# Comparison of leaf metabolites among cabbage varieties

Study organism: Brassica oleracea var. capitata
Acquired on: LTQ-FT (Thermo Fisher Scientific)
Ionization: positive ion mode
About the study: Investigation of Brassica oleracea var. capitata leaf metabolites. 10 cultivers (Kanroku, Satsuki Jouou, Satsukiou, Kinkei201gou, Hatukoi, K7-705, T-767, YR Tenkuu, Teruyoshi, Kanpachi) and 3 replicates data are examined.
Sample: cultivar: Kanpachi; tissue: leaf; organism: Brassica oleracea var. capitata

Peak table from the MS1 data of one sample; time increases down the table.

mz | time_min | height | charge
235.183 | 9.73 | 1.6e4 | -
626.277 | 9.73 | 6.4e3 | -
610.304 | 9.73 | 4.7e3 | -
249.206 | 9.76 | 1.7e4 | -
382.029 | 9.81 | 1.3e4 | -
195.087 | 9.81 | 9.0e3 | -
810.453 | 9.81 | 7.3e3 | -
469.353 | 9.88 | 2.7e4 | -
1146.752 | 9.88 | 1.2e4 | -
470.356 | 9.99 | 1.3e4 | -
377.059 | 10.07 | 1.6e4 | -
1101.734 | 10.07 | 6.0e3 | -
380.039 | 10.11 | 7.9e3 | -
381.035 | 10.14 | 1.6e4 | -
198.185 | 10.14 | 7.5e3 | -
811.875 | 10.18 | 8.0e3 | -
249.206 | 10.21 | 2.1e4 | -
322.075 | 10.21 | 1.1e4 | -
171.076 | 10.21 | 1.1e4 | -
234.061 | 10.23 | 3.1e4 | -
162.076 | 10.23 | 2.7e4 | -
601.046 | 10.23 | 2.4e4 | -
906.428 | 10.23 | 2.0e4 | 2
409.015 | 10.23 | 2.0e4 | -
402.084 | 10.23 | 1.3e4 | -
437.960 | 10.23 | 1.1e4 | -
281.008 | 10.23 | 8.0e3 | -
1102.622 | 10.23 | 7.9e3 | -
210.064 | 10.23 | 7.0e3 | -
210.060 | 10.28 | 3.9e4 | -
210.058 | 10.28 | 3.3e4 | -
323.144 | 10.28 | 2.2e4 | -
631.007 | 10.28 | 2.2e4 | -
619.056 | 10.28 | 1.3e4 | -
599.057 | 10.28 | 1.2e4 | -
324.207 | 10.28 | 1.2e4 | -
195.087 | 10.28 | 1.0e4 | -
223.542 | 10.28 | 8.3e3 | -
379.038 | 10.31 | 4.1e4 | -
230.990 | 10.31 | 1.4e4 | -
